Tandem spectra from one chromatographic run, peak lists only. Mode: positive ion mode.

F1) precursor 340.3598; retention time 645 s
109.095 7
156.144 7
190.958 6
251.056 7
262.273 10
273.140 7
297.239 7
303.305 7
321.321 6
338.212 9
338.345 20
340.356 100

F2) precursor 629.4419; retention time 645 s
109.098 25
207.141 24
226.951 36
239.899 21
251.156 22
286.238 18
297.128 18
311.239 19
313.273 19
327.161 18
332.145 19
338.226 18
375.212 19
376.238 20
377.267 18
467.369 21
492.413 19
497.362 33
498.380 18
507.327 20
550.409 19
591.280 23
610.459 18
625.638 20
626.454 23
626.536 22
627.416 67
629.439 100

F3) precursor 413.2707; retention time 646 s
135.117 31
137.132 25
162.938 31
181.024 35
203.084 25
205.163 26
235.135 27
241.029 32
248.947 34
257.116 31
271.235 28
289.218 28
301.137 26
302.162 26
313.275 35
315.254 33
335.038 27
346.283 33
384.338 27
385.143 37
395.369 42
399.361 30
405.265 30
410.355 25
410.468 100
411.308 61
411.403 28
411.473 61

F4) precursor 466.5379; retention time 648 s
148.859 8
151.089 6
177.122 7
184.887 6
214.172 6
242.245 8
254.055 6
256.248 8
270.233 14
364.323 6
381.161 7
424.378 7
425.317 6
427.290 11
463.408 10
464.405 23
466.531 100

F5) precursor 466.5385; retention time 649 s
158.962 6
159.135 7
184.887 7
199.875 6
223.095 6
223.853 7
226.946 8
228.267 6
253.101 7
271.321 7
282.884 7
300.011 6
341.246 6
368.205 8
380.389 6
422.237 6
429.350 6
463.350 7
463.406 14
464.246 8
464.344 6
464.413 8
466.533 100

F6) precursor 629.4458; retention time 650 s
136.074 49
155.062 47
165.055 44
173.153 47
204.098 50
218.125 47
243.178 45
247.127 50
253.183 48
330.735 61
331.213 66
336.286 61
352.829 44
372.215 56
373.233 50
375.220 88
430.299 50
458.982 46
459.327 45
529.331 44
565.340 47
581.395 45
584.068 47
599.362 53
622.240 50
626.463 100
627.413 52
627.457 71

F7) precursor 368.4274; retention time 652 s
184.892 6
213.220 5
274.144 6
302.200 6
340.111 6
341.158 5
351.156 4
368.423 100

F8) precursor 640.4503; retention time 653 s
186.102 11
211.098 11
226.955 10
233.916 10
274.118 10
331.191 14
340.357 10
372.257 10
383.216 12
399.234 11
430.910 10
457.258 16
464.413 12
470.366 10
472.374 10
502.283 10
522.789 12
545.475 12
569.382 21
570.387 11
571.384 16
583.447 12
631.438 11
637.379 15
637.481 15
638.444 14
638.499 26
640.446 100

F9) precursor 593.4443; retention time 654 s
164.919 5
186.124 4
210.926 7
226.948 5
227.111 5
235.144 9
281.128 5
313.265 5
320.863 6
324.181 4
337.199 4
341.206 16
366.237 6
379.241 10
388.850 7
389.867 6
430.903 7
449.320 5
456.836 12
479.331 6
484.367 5
519.361 16
575.425 7
589.446 5
590.448 37
591.373 7
591.445 21
593.438 100

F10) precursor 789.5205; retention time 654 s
90.977 10
125.000 9
156.949 11
226.952 13
243.938 10
260.858 9
279.031 9
315.196 12
317.210 12
357.123 9
370.290 9
391.175 9
397.197 9
447.904 14
475.326 9
497.308 56
498.303 31
533.270 9
534.283 9
535.288 11
537.305 10
614.553 9
702.852 10
709.368 16
726.584 9
783.663 10
787.554 13
789.517 100

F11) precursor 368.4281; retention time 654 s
184.885 8
255.164 5
300.204 4
320.858 3
324.331 4
328.211 4
335.181 3
343.168 4
368.424 100

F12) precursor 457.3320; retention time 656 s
145.109 6
184.909 10
235.129 6
246.232 8
252.869 7
279.193 6
317.115 6
320.863 6
321.872 6
386.390 6
397.355 6
408.248 8
415.296 10
419.326 5
455.177 7
455.247 6
455.321 12
455.391 9
457.326 100

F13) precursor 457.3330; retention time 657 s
172.067 3
175.951 2
177.008 2
184.122 3
184.884 3
219.046 2
226.914 2
252.901 2
285.245 2
320.869 3
351.283 2
357.274 3
361.211 2
366.904 2
377.316 2
384.667 2
393.204 2
416.343 2
417.306 4
417.342 2
418.995 2
419.374 3
420.333 2
422.102 2
422.400 2
454.286 2
455.317 9
457.328 100

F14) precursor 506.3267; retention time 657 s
139.121 48
155.987 36
204.104 48
228.019 50
242.288 47
256.271 55
286.335 45
301.171 31
301.222 36
371.022 45
385.264 43
441.292 46
442.293 44
445.364 43
459.336 39
465.361 44
467.343 38
469.369 67
474.448 43
503.292 40
503.393 100
503.493 51
503.542 40
504.364 61
504.404 64
504.459 43

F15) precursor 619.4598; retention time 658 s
139.034 4
198.053 4
313.709 3
361.193 3
363.212 3
363.933 2
392.257 3
398.181 3
405.257 4
453.299 2
475.340 5
476.343 4
493.348 2
516.376 3
552.388 2
557.382 4
585.416 3
599.424 3
600.427 3
601.446 3
602.447 4
615.446 3
616.468 4
617.321 4
617.383 4
617.435 20
617.495 3
619.455 100

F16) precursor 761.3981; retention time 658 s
97.028 10
158.962 9
225.028 8
292.151 8
336.198 8
459.211 10
460.221 10
477.327 9
494.592 8
501.245 8
503.238 11
504.280 8
520.246 9
530.954 8
531.236 32
532.239 19
559.236 37
560.229 10
591.263 26
592.267 14
593.259 12
625.438 8
629.225 10
757.616 19
758.617 31
759.550 12
759.612 13
761.388 100

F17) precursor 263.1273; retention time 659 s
132.889 9
180.987 7
229.852 8
261.126 22
263.124 100

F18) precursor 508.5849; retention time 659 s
131.083 6
158.972 8
223.095 6
226.953 7
228.018 6
242.279 7
256.294 7
257.311 6
270.317 7
288.793 7
293.162 6
306.901 6
341.140 7
354.086 7
391.328 6
437.160 8
441.297 13
453.409 6
468.338 7
469.363 10
492.585 6
504.320 7
505.365 6
506.320 6
506.464 9
506.525 6
506.574 10
508.579 100

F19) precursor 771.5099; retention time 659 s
159.966 11
190.115 10
207.075 12
225.223 11
226.951 24
227.955 20
235.096 10
239.145 12
251.158 18
294.941 12
302.156 13
314.273 10
316.164 10
430.907 17
438.230 13
495.289 16
498.898 28
517.272 28
531.339 15
559.247 17
566.887 16
634.980 12
660.228 11
688.928 10
702.842 11
767.660 12
769.546 13
771.500 100

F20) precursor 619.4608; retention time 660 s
66.066 29
188.062 27
226.948 41
260.198 26
285.265 26
295.145 25
314.278 31
316.273 25
350.991 26
367.258 27
392.253 100
405.297 29
441.301 30
463.255 25
476.342 29
480.336 25
508.344 33
529.340 38
531.362 27
551.365 46
558.383 28
584.865 34
599.419 32
601.441 57
616.456 46
616.507 38
617.351 33
617.443 77

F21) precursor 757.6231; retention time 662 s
118.073 83
148.008 69
153.125 75
158.965 66
213.125 66
216.931 75
226.953 65
257.250 69
265.965 62
305.175 71
313.212 86
337.122 63
361.280 68
385.288 63
388.871 71
392.763 74
427.266 89
517.354 69
531.239 69
559.227 65
619.453 100
682.293 72
687.972 69
690.531 69
706.984 65
718.558 65
755.357 69
755.511 65

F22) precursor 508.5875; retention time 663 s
226.955 17
227.946 5
234.157 5
237.145 5
241.042 7
251.161 6
254.287 6
256.303 6
270.316 6
271.325 6
271.826 5
308.895 5
318.787 6
387.209 5
414.778 5
441.299 24
442.294 7
443.320 5
443.391 6
465.392 6
469.359 7
470.367 5
471.799 5
492.271 5
504.325 5
506.339 11
506.385 5
508.583 100

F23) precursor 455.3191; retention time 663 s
137.049 5
182.890 6
184.889 7
227.201 5
252.883 9
253.884 8
270.306 4
316.171 4
316.979 6
317.910 4
320.868 5
371.164 5
411.360 5
412.313 5
414.266 4
414.401 5
415.313 13
416.332 5
417.317 7
418.874 5
451.344 4
452.358 6
453.248 6
453.314 10
453.355 13
453.406 6
455.315 100

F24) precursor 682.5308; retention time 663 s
163.038 44
163.125 39
168.060 43
203.124 39
226.955 46
261.144 39
263.120 40
274.224 45
287.195 42
323.178 39
345.947 40
361.174 42
363.929 42
367.080 42
379.908 62
386.250 44
391.257 56
496.275 41
498.900 49
597.415 41
607.425 42
617.431 50
618.468 43
619.448 41
641.310 100
663.624 40
679.449 45
680.455 83

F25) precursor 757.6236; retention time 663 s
156.109 9
164.922 14
226.950 12
238.127 9
263.126 10
289.253 11
301.858 11
324.984 10
325.167 11
330.160 10
341.180 9
369.154 10
385.132 9
393.213 9
419.281 10
420.889 9
485.305 10
492.247 18
510.305 11
517.349 11
527.365 9
623.378 11
687.521 14
690.444 12
692.415 9
753.549 14
755.560 15
757.616 100

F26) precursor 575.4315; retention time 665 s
164.919 5
165.088 6
174.938 6
229.213 6
239.175 5
298.142 7
301.212 5
436.245 8
447.208 18
448.224 7
461.237 8
463.253 7
477.271 6
506.225 6
507.230 7
507.278 16
508.284 16
520.249 8
535.146 6
535.270 100
536.271 31
537.276 12
550.322 6
559.441 7
572.512 7
573.406 10
573.593 8
575.424 36

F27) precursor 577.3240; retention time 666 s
142.941 1
211.130 1
251.163 4
347.261 1
433.207 1
435.252 5
436.254 2
441.298 2
442.300 2
447.214 2
448.223 1
461.232 2
492.554 2
506.228 2
507.273 5
508.277 2
535.269 26
536.274 9
537.276 2
539.128 1
549.320 2
559.426 2
561.447 2
574.403 2
574.439 3
575.302 1
575.430 12
577.317 100

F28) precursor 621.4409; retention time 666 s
118.118 15
137.088 14
146.120 13
209.079 16
233.186 17
251.160 19
264.930 18
274.217 13
311.299 14
312.318 13
340.357 18
348.910 17
350.380 13
351.141 13
406.260 15
443.310 17
447.305 14
457.324 15
490.377 17
494.339 13
495.286 15
516.360 14
517.351 15
533.401 14
573.423 14
601.451 13
618.431 26
619.448 100

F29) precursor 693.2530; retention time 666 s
182.067 9
200.960 9
251.176 8
440.415 8
449.264 8
476.253 9
491.237 8
511.235 8
518.248 11
563.415 8
575.259 10
576.284 8
591.295 11
592.263 9
593.268 10
598.248 16
607.231 11
633.213 18
634.239 18
653.404 12
657.268 8
662.264 8
675.218 9
689.695 8
690.473 8
690.517 9
691.470 29
693.244 100

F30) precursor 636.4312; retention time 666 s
142.938 10
158.962 24
169.057 12
203.794 10
205.055 10
215.143 10
226.950 100
227.961 10
294.933 17
362.924 50
396.216 18
430.910 48
431.915 13
438.214 10
441.297 11
448.273 10
498.891 13
523.362 14
569.384 11
571.366 11
597.467 10
622.562 10
633.437 27
633.457 25
633.525 11
634.411 15
634.459 24
634.548 12

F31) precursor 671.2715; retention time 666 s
142.938 8
226.953 9
278.915 7
509.175 9
519.241 8
520.162 10
539.222 8
549.214 7
565.232 10
585.250 14
593.227 40
594.233 30
595.228 12
596.232 11
603.455 8
607.404 9
621.224 19
622.232 10
623.221 13
624.227 8
639.261 9
653.254 37
654.253 33
655.249 14
656.253 8
669.471 21
669.560 30
671.263 100

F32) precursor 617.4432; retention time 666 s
103.982 27
175.096 30
226.953 30
241.997 31
243.939 27
249.102 31
263.153 30
281.035 27
348.245 32
357.216 27
361.204 30
381.220 28
405.249 29
405.282 27
440.277 28
494.312 31
495.292 40
517.346 56
523.394 27
531.382 30
534.366 29
540.073 28
596.419 40
601.450 28
614.377 95
614.445 58
615.387 78
615.455 100

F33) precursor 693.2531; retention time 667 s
263.128 3
273.156 3
401.304 4
475.211 3
488.774 3
498.898 3
515.205 4
518.991 3
519.254 4
521.406 4
539.209 5
559.266 4
576.278 10
578.167 3
598.261 5
600.262 6
614.283 5
625.238 5
633.216 6
634.226 5
635.223 4
657.263 3
661.244 5
675.227 5
689.471 6
690.435 3
691.490 10
693.244 100

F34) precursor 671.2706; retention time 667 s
149.027 8
226.946 8
493.176 8
495.169 9
519.195 8
520.198 8
521.200 9
523.217 11
534.177 11
579.215 8
583.244 11
593.229 64
593.308 9
594.236 21
595.229 28
596.231 19
601.431 9
603.460 11
621.227 44
622.225 15
623.225 11
653.250 31
654.255 26
655.243 21
656.256 20
669.463 29
669.570 12
671.262 100

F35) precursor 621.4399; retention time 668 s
144.944 13
175.107 14
181.077 13
191.145 13
195.070 13
208.176 16
226.950 20
235.123 13
247.129 13
266.260 13
296.319 13
303.246 13
311.297 15
312.296 13
349.227 14
352.884 13
389.322 14
518.359 17
519.336 14
531.353 14
535.462 13
557.299 14
576.420 13
577.428 13
615.440 16
618.431 14
619.321 14
619.457 100

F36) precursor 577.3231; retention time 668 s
109.100 9
142.941 18
149.085 11
226.943 9
251.162 15
271.173 10
291.189 15
299.187 12
303.898 10
307.098 10
433.185 9
435.258 11
447.212 22
455.300 9
461.239 9
508.274 14
534.260 16
535.268 61
535.393 10
536.269 28
537.298 18
537.407 9
573.399 11
574.404 14
574.534 16
575.424 100
575.493 17
577.315 67

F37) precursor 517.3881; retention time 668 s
107.045 22
135.082 8
177.086 25
195.097 8
196.066 9
197.096 7
226.951 7
235.172 8
237.071 10
239.088 100
240.093 21
241.067 17
242.930 10
243.849 8
255.058 8
265.056 8
311.924 8
346.257 7
415.314 25
429.324 14
441.294 8
475.740 9
477.307 10
478.331 8
514.407 14
515.171 9
515.368 35
517.382 56

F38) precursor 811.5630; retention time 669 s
135.080 8
146.115 17
301.088 13
317.081 13
373.111 16
374.117 12
385.187 8
387.118 7
415.155 7
424.276 9
429.167 12
430.939 9
457.208 11
497.305 23
498.313 11
499.252 11
541.292 7
569.326 33
583.352 9
584.344 9
597.363 6
639.402 8
669.413 8
807.604 7
808.539 7
808.614 9
809.524 9
811.552 100

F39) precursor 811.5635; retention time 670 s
146.119 6
226.956 7
243.815 5
301.090 12
302.986 4
332.112 4
357.179 5
368.879 5
373.107 10
374.103 5
378.900 7
385.181 7
423.269 8
441.305 8
471.220 5
497.311 10
498.311 5
569.321 6
602.221 5
674.254 7
702.874 5
794.545 5
808.517 5
808.560 6
809.250 4
809.451 5
809.558 5
811.553 100

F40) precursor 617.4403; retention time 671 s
125.936 30
136.114 15
142.935 31
149.095 14
199.167 15
219.135 15
254.271 16
275.180 14
275.240 14
280.225 14
281.229 18
284.849 14
303.153 14
371.256 16
420.317 14
420.884 14
431.411 17
449.332 14
496.298 16
537.339 14
537.399 26
608.411 14
614.382 70
614.446 34
615.312 17
615.385 41
615.455 100
617.447 32

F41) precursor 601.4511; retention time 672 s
122.097 26
130.159 28
158.970 25
164.920 42
191.104 24
221.116 23
226.948 95
291.187 36
304.235 27
347.176 22
362.932 28
365.225 22
385.295 22
430.917 46
436.485 22
493.344 31
550.769 25
558.625 22
559.571 26
561.378 25
584.317 24
585.290 23
590.526 23
597.949 23
598.418 63
598.595 26
599.440 100
599.886 25

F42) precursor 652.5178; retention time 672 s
138.029 7
158.095 6
166.919 6
197.057 6
203.167 6
227.060 6
245.128 8
263.245 8
290.167 6
319.214 6
320.254 6
335.188 7
365.206 6
378.907 7
396.213 8
399.246 6
458.393 6
498.917 6
551.365 20
565.378 6
604.000 6
605.365 9
649.450 14
649.499 14
650.233 6
650.536 10
650.672 6
652.513 100

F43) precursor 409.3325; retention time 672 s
146.111 10
273.134 9
349.357 11
354.802 8
371.173 7
393.350 10
407.207 7
407.336 13
407.388 9
409.329 100

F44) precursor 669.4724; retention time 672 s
118.118 28
142.938 29
154.124 28
164.916 47
179.192 30
191.096 27
195.059 28
226.948 100
232.906 30
247.092 31
260.150 30
284.265 31
291.209 29
311.295 31
325.145 27
353.240 34
362.922 46
367.212 31
388.121 28
430.908 38
463.341 31
488.343 32
601.433 48
602.441 35
665.983 28
666.445 33
667.435 41
667.481 29

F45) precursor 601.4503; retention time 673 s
117.089 3
122.095 2
130.157 2
163.850 3
177.051 3
177.149 2
210.923 4
223.130 3
226.953 8
275.164 2
313.268 2
362.920 4
379.260 2
414.262 3
430.918 5
463.299 3
488.814 2
517.415 3
527.395 3
564.654 2
597.445 3
598.405 6
598.439 6
598.539 3
598.906 4
599.441 11
599.847 3
601.443 100

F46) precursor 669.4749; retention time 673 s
90.978 39
207.095 42
226.948 100
232.910 68
235.135 52
343.230 43
352.836 49
371.252 44
377.242 40
418.185 41
430.956 41
447.347 40
466.835 39
475.385 47
485.361 46
500.912 50
537.906 39
583.240 41
601.430 56
651.470 42
653.550 44
665.436 39
665.498 52
665.670 45
666.474 61
667.400 66
667.459 73
667.471 71

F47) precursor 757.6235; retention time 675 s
111.042 5
147.118 4
200.115 6
226.949 7
241.249 5
272.089 7
358.218 5
361.193 13
362.210 5
372.676 5
375.205 5
417.323 5
436.357 6
438.497 5
476.415 4
481.398 5
488.886 6
497.346 5
499.344 4
588.444 5
609.506 7
712.440 5
753.569 5
754.512 6
755.486 7
755.543 13
755.636 5
757.614 100

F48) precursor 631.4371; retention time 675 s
150.091 7
158.963 9
189.167 7
226.950 19
238.115 7
294.930 7
313.285 7
330.175 7
348.231 10
351.272 7
358.181 7
362.925 28
393.227 10
401.293 7
404.236 12
430.914 13
461.395 7
498.905 10
559.373 40
560.373 14
566.368 7
603.425 7
604.418 8
628.401 15
628.459 21
629.465 46
629.544 7
631.433 100

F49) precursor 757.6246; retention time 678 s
133.070 4
134.092 4
149.100 5
158.967 5
226.955 5
251.173 6
265.183 5
273.144 5
295.135 5
311.200 4
325.206 5
329.213 6
389.165 5
420.900 6
435.267 4
447.221 4
497.296 6
535.720 4
576.449 4
591.184 5
610.735 5
614.543 4
689.544 4
693.496 4
753.629 4
755.524 6
755.571 7
757.614 100

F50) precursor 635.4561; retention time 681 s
158.964 10
164.927 3
213.206 3
226.951 20
235.129 4
275.200 4
294.946 5
351.208 4
362.927 24
362.999 3
363.933 3
364.252 3
430.914 21
433.911 3
471.336 3
492.412 3
497.265 3
498.909 11
505.325 7
509.308 6
524.675 3
566.899 3
569.410 4
570.378 3
632.439 4
632.474 5
633.453 12
635.448 100

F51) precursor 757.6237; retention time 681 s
91.056 5
132.985 3
142.933 3
175.104 3
226.950 6
261.150 3
262.248 4
309.171 3
317.932 4
333.198 3
357.108 3
375.216 3
430.316 3
446.342 3
447.903 3
473.794 3
483.237 3
539.412 3
550.265 4
560.231 3
566.893 3
586.331 3
620.260 4
677.565 3
689.455 3
754.603 4
755.508 5
757.613 100

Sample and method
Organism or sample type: Cyanobacteria
Mass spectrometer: maXis
Preparation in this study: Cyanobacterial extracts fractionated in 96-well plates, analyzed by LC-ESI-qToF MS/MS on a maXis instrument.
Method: LC-ESI-qToF MS/MS, maXis
Project: Cyanobacteria
